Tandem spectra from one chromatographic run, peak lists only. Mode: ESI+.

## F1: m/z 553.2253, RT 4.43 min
m/z (Th): 536.232 471.166 551.381 502.255 538.275 218.982 180.099
int: 100 59 45 43 40 38 34

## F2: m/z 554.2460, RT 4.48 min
m/z (Th): 554.246 536.236 518.233 519.235 537.251 551.357 120.081 229.156
int: 100 15 7 6 5 5 5 5

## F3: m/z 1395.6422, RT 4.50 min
m/z (Th): 289.092 229.071 169.050 127.039 290.095 457.369 439.359 187.061 163.060 421.352 230.074 145.051 440.359 211.059 103.038 177.040
int: 100 44 27 15 14 13 12 11 9 7 7 6 6 5 5 5

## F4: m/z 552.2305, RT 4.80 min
m/z (Th): 413.239 493.195 395.226 511.204 431.248 494.198 414.240 512.205 396.229 432.251 495.196 411.216 513.216 393.203 529.211 147.116
int: 100 86 83 56 38 28 25 19 18 10 7 7 6 6 5 5

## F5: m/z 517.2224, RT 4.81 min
m/z (Th): 142.939 397.272 398.272 162.114 457.202
int: 100 19 14 13 5

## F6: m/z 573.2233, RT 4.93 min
m/z (Th): 448.140 449.143 283.061 166.087 450.144 167.090
int: 100 35 30 26 8 5

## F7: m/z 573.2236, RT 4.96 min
m/z (Th): 448.140 449.145 166.087 283.060 450.145 180.104
int: 100 28 21 18 5 4

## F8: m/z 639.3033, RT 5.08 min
m/z (Th): 301.155 431.184 302.158 169.050 287.143 127.041 432.188 639.310 504.267 371.163 288.153 621.290 488.729
int: 100 32 28 6 5 5 5 5 5 4 4 4 4

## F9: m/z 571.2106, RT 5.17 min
m/z (Th): 447.133 511.202 493.191 448.136 413.236 395.229 529.215 411.196 571.203 512.204 494.196 533.190 429.214 431.245 513.202 412.204 201.163 551.198 449.147 414.241 516.313 357.280 495.204 253.198 164.923 449.258 124.080 515.173
int: 100 44 39 34 24 22 20 19 15 11 10 10 9 9 8 8 7 7 7 6 6 6 6 6 6 6 5 5

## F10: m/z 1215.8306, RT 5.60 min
m/z (Th): 823.539 824.544 825.547 821.524
int: 100 50 16 5

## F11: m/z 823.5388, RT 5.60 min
m/z (Th): 823.539 431.248 805.526 806.534 467.270 449.259 821.523 413.235 357.284 432.244 807.542 429.223 437.265 609.378 787.526 429.264 468.272 433.247 450.259 414.239 447.245 413.310 435.250
int: 100 18 14 11 10 10 9 7 6 5 4 3 3 3 2 2 2 2 2 2 2 2 2

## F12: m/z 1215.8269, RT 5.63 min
m/z (Th): 821.520 820.512 819.510 822.526 435.250 825.525 823.527 826.534 436.252 827.532 824.514 837.513 838.517
int: 100 96 87 47 45 42 20 18 13 9 7 5 5

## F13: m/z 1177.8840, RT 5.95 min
m/z (Th): 357.280 358.283 375.290 785.592 786.595 339.269 376.294
int: 100 27 19 16 9 6 5

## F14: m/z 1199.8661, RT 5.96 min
m/z (Th): 415.283 416.286 807.574 433.293 808.577 417.289
int: 100 26 20 13 11 4

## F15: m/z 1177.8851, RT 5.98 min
m/z (Th): 357.280 358.283 375.290 785.592 786.596 339.269 376.293
int: 100 26 18 14 8 6 5

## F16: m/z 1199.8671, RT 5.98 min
m/z (Th): 415.283 416.286 807.574 433.293 808.577 413.267 417.289
int: 100 27 18 13 10 6 4

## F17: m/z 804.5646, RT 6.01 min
m/z (Th): 413.267 415.282 414.271 357.280 416.286 433.294 358.283
int: 100 100 27 23 19 15 5

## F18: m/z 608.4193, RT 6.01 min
m/z (Th): 357.281 447.243 431.248 449.257 358.283 429.235 465.250 430.236 402.264 411.263 448.250 432.253 410.260 410.761 355.267 467.266 247.174 450.254 249.181 411.769 175.150 261.184 339.268 337.253 215.183 163.147 229.194 392.242
int: 100 52 33 26 26 26 21 15 13 12 11 9 9 9 8 8 7 7 7 7 7 7 6 6 5 5 5 4

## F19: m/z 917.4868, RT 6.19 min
m/z (Th): 917.488 229.070
int: 100 2

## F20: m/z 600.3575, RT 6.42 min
m/z (Th): 577.342 595.358 578.346 559.333 596.354 579.350 560.331 597.358
int: 100 44 27 26 21 11 8 5

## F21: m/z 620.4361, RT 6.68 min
m/z (Th): 540.006 477.989 558.018 475.995 393.972 455.991 415.974 413.978 541.010 331.954 351.960 559.018 457.981 287.950 333.952 269.938 274.930 125.991 233.192
int: 100 34 28 21 18 15 11 11 10 9 8 7 6 5 4 4 4 4 4

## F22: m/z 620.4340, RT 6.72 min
m/z (Th): 540.006 477.990 558.016 475.994 393.969 455.989 541.009 413.977 351.960 289.944 331.957 415.973 457.986 291.943 353.956 287.950 333.947 411.984 373.965 269.939
int: 100 43 34 26 21 18 13 11 10 10 10 9 8 6 6 5 5 5 4 4

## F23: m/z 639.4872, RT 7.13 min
m/z (Th): 357.232 339.222 375.242 639.483 321.210 358.234 340.226 376.245 322.213 359.238
int: 100 88 38 33 20 19 16 11 5 5

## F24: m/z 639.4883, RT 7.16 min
m/z (Th): 357.233 339.222 375.242 639.490 340.225 321.210 358.237 376.249 322.208
int: 100 83 39 23 19 17 12 10 4

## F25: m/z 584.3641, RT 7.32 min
m/z (Th): 561.344 579.355 562.349 543.340 580.365 544.336 563.364 558.013
int: 100 36 28 27 10 8 7 6

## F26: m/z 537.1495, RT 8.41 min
m/z (Th): 355.070 223.066 285.009 356.070 299.062 225.044 357.066 281.052 267.000 371.100 226.047 286.011 73.047 224.066 287.008 256.264 300.063 301.064 91.058 373.092 167.055 497.277 359.036 268.000 358.072 268.993 227.042 207.033
int: 100 55 39 37 34 28 25 19 17 15 13 13 12 12 11 9 8 6 6 6 6 5 5 5 5 5 5 4

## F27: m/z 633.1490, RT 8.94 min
m/z (Th): 633.150 357.068 223.065 355.070 356.073 301.059 225.061 285.009 299.065 224.061 373.100 300.063 359.031 282.051 287.009 341.021 281.048 169.053 283.050 375.089 226.047 286.017 268.993 311.301 358.074 227.047 431.085 372.099
int: 100 20 11 10 9 7 6 6 6 6 5 4 4 4 3 3 3 3 3 3 3 2 2 2 2 2 2 2

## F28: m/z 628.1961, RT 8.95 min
m/z (Th): 355.070 223.064 356.073 299.062 285.011 359.030 267.000 357.068 371.104 225.045 281.053 224.066 341.017 372.100 300.064 429.090 297.082 73.047 149.045 286.010 167.056 342.014 360.027 207.034 430.086 283.050 91.058 282.053
int: 100 57 44 35 34 23 21 20 19 19 16 14 13 12 11 10 10 10 8 7 6 6 6 6 6 5 5 5

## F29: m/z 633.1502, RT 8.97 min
m/z (Th): 633.151 357.071 355.072 356.072 223.066 301.060 299.066 225.058 358.071 287.008 285.013 73.047 283.049 224.068 361.025 266.999 300.062 167.056 373.103 343.018 227.039 282.052 431.085 226.051 149.047 268.998 371.106 360.026
int: 100 18 11 10 10 7 6 6 5 5 5 5 4 4 4 4 4 3 3 3 3 3 3 2 2 2 2 2

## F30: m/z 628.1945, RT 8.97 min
m/z (Th): 355.071 223.064 299.062 356.070 285.010 357.069 225.044 359.029 281.053 371.101 267.000 341.019 286.009 300.064 73.047 224.064 429.089 167.056 372.101 149.046 360.031 373.090 207.034 301.062 287.010 283.051 430.090
int: 100 54 43 36 32 25 24 22 21 18 18 14 13 11 10 9 8 8 7 7 7 6 6 5 5 4 4

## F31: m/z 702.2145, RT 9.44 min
m/z (Th): 355.071 223.065 356.070 359.030 299.064 371.100 285.010 429.088 357.069 281.051 225.044 341.020 372.104 430.088 266.999 301.059 297.087 300.064 149.046 224.061 167.055 287.013 373.093 73.049 446.116 360.035 286.009 358.065
int: 100 41 31 31 28 25 23 23 20 18 15 13 13 12 11 9 9 8 8 7 6 6 6 6 5 5 5 5

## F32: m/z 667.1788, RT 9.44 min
m/z (Th): 359.028 341.019 355.070 311.295 360.031 429.089 225.045 239.095 149.046 342.021 285.011 221.087 299.065 167.058 147.066 73.046 361.028 356.074 281.053 207.037 430.092 267.001 400.992 309.276 241.093 343.016 357.068 223.063
int: 100 67 44 44 36 34 34 29 27 26 19 18 17 15 14 14 13 12 12 10 10 9 7 6 6 6 6 6

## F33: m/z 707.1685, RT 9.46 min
m/z (Th): 707.169 357.067 355.071 356.071 223.063 361.024 300.064 299.065 225.060 431.092 285.012 371.102 359.032 358.071 281.054 360.027 167.056 373.100 301.064 430.086 283.049 287.004 341.019 429.089 343.018 224.065 282.051 267.002
int: 100 10 8 8 7 4 4 3 3 3 3 3 3 3 2 2 2 2 2 2 2 2 2 2 2 2 1 1

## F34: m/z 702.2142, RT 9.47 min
m/z (Th): 355.070 223.064 356.070 299.064 359.029 285.011 371.103 429.088 357.069 281.053 341.020 225.046 297.085 266.999 224.064 73.047 360.032 372.101 300.061 430.088 149.044 207.033 445.123 361.025 431.085 167.055 286.013 287.009
int: 100 42 40 37 35 26 26 22 22 20 19 19 14 13 13 11 10 10 9 9 9 8 7 7 6 6 6 6

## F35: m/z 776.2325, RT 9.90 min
m/z (Th): 355.070 299.063 371.102 356.070 359.031 429.089 357.069 223.064 285.011 281.054 341.020 297.084 360.030 266.999 225.043 300.064 372.102 373.092 445.120 430.094 361.026 342.022 301.058 415.038 282.055 431.085 224.064 149.046
int: 100 42 34 33 26 26 24 23 18 16 15 12 11 10 9 8 8 8 7 7 7 7 7 6 6 5 5 5

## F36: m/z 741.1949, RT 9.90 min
m/z (Th): 299.062 281.051 359.029 149.046 300.063 341.020 415.037 355.070 239.095 167.057 147.066 225.044 301.060 360.030 344.979 429.087 221.087 416.037 73.047 361.026 356.073 326.967 282.054 417.035 343.014 207.033 240.097 342.021
int: 100 59 56 43 34 32 30 30 30 21 21 19 19 17 16 16 15 14 14 12 12 12 11 10 9 9 8 7

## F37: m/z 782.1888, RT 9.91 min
m/z (Th): 782.187 357.071 356.072 355.072 358.071 361.028 301.059 223.062 299.062 372.102 373.099 360.030 300.066 430.086 359.028 283.047 224.067 225.059 431.088 432.087 371.098 359.060 167.058 285.008 282.052 281.050 341.020 362.023
int: 100 13 10 9 7 6 5 5 5 4 4 4 4 4 4 3 3 3 3 2 2 2 2 2 2 2 2 2

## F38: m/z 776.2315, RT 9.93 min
m/z (Th): 355.071 299.062 356.070 359.029 223.064 371.103 281.052 429.088 285.010 357.069 267.001 341.018 372.100 300.063 430.090 149.045 297.086 445.122 360.030 225.046 342.018 167.056 431.085 224.063 373.091 73.047 301.058 286.012
int: 100 43 36 34 31 28 26 24 21 21 19 19 15 14 13 12 11 10 9 9 8 8 7 7 6 6 6 6

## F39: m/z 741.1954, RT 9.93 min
m/z (Th): 299.062 359.029 281.051 149.045 415.036 300.063 221.084 239.095 341.018 355.071 147.067 167.057 301.061 225.046 429.089 344.979 416.038 282.051 360.030 285.010 417.035 345.974 361.028 207.032 326.966 356.067 342.021 283.047
int: 100 49 47 35 30 29 24 24 22 22 20 20 20 15 15 13 13 13 13 10 9 8 8 7 7 7 7 7

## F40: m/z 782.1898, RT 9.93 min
m/z (Th): 782.187 357.069 356.071 355.072 358.067 299.061 431.087 300.063 360.036 223.066 430.094 301.062 373.098 429.086 343.018 267.003 224.066 361.032 359.069 371.105 374.095 359.029 283.056 284.814 209.035 285.009 287.014 362.027
int: 100 13 9 8 7 6 5 5 4 4 3 3 3 3 3 3 3 3 3 3 3 2 2 2 2 2 2 2

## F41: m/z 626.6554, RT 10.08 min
m/z (Th): 623.031 624.034 541.008 625.033 478.997 414.984 190.903 542.010 559.013 456.995 331.952 394.981 356.078
int: 100 78 24 11 9 8 8 8 7 5 5 5 5

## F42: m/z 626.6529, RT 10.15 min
m/z (Th): 623.033 624.036 541.012 542.017 355.073 560.021 190.904 477.992 622.032 625.033 559.024 394.973 456.995 393.972 225.043
int: 100 81 19 10 9 8 7 7 6 6 5 5 4 4 4

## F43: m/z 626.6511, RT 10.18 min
m/z (Th): 623.033 624.034 541.006 542.010 625.034 414.982 190.902 478.989 355.073 394.976 559.027 393.979 416.975 269.940 415.969 540.006
int: 100 67 20 14 11 8 8 7 6 5 5 5 5 5 4 4

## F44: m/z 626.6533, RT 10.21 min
m/z (Th): 623.032 624.034 541.013 190.902 625.039 559.025 542.016 355.076 414.973 413.986
int: 100 78 14 8 8 6 6 5 5 4

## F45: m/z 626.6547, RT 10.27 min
m/z (Th): 624.034 623.032 541.012 542.011 625.045 559.030 190.903 331.956 415.973 622.026 223.067 355.057 479.994 540.010 478.992 394.960 416.975 225.055
int: 100 100 19 12 11 9 9 7 7 6 6 5 5 5 5 4 4 4

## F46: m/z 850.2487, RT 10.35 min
m/z (Th): 355.071 371.102 356.070 429.086 299.063 359.030 223.064 357.068 281.051 372.100 341.017 285.009 445.119 373.095 430.089 297.087 267.000 300.064 149.045 360.029 415.037 361.027 446.121 282.051 225.051 301.061 358.068 224.063
int: 100 44 39 27 27 25 24 17 15 14 14 12 11 11 10 10 7 7 7 6 6 6 5 5 5 5 5 5

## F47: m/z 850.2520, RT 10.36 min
m/z (Th): 355.071 371.102 356.071 299.063 359.030 429.090 223.064 357.069 285.011 341.020 281.051 372.102 445.120 430.090 297.083 373.091 266.998 300.062 225.045 431.087 360.029 446.123 149.044 361.030 301.060 224.066 342.020 282.052
int: 100 35 32 29 27 26 21 17 17 12 12 12 11 10 9 8 8 7 7 7 6 6 6 6 5 5 5 5

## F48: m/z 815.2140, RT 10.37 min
m/z (Th): 355.072 299.062 239.096 356.072 281.052 221.085 359.029 415.036 357.068 285.011 149.045 167.056 267.000 147.066 300.062 341.022 225.043 344.972 240.096 301.065 73.048 416.036 418.997 361.031 222.085 207.033 360.036 417.042
int: 100 56 39 33 32 32 24 23 23 20 19 15 15 15 14 12 11 10 10 9 8 8 8 7 7 7 6 5

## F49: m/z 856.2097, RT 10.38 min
m/z (Th): 856.208 357.068 355.070 356.072 299.064 358.071 371.100 359.034 223.065 373.099 359.063 300.065 361.029 431.088 372.101 281.055 301.060 360.035 285.011 429.092 190.903 447.120 225.061 430.089 73.046 283.051 225.046 343.012
int: 100 45 38 30 26 24 21 19 16 16 14 14 14 13 13 13 13 12 11 10 9 9 8 8 8 8 8 7

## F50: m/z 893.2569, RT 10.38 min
m/z (Th): 355.071 356.070 299.062 429.088 371.101 359.028 357.069 281.053 341.018 223.064 415.038 221.085 239.094 285.012 149.045 503.106 430.090 267.000 360.029 300.060 445.121 73.047 361.029 225.044 372.101 343.014 282.050 167.057
int: 100 38 33 31 30 28 22 15 15 14 13 12 12 12 11 11 10 10 8 8 6 6 6 6 6 5 5 5

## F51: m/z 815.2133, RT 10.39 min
m/z (Th): 355.069 299.062 239.096 356.071 281.051 359.030 221.085 357.067 285.010 149.044 300.067 415.038 167.057 267.001 225.045 240.098 73.048 301.062 341.021 429.089 147.066 283.052 226.043 360.026 344.974 282.055 286.009 342.019
int: 100 60 39 39 38 36 34 25 23 21 18 17 15 14 12 11 11 10 9 8 8 7 7 7 6 6 6 6

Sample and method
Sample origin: Acinonyx jubatus
MS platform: maXis
Study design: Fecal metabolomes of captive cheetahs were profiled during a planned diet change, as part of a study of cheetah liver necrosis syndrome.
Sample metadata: extract: 50% methanol; treatment: beef-only diet; method: C18 UHPLC, maXis Q-TOF, positive mode; material: feces
Title: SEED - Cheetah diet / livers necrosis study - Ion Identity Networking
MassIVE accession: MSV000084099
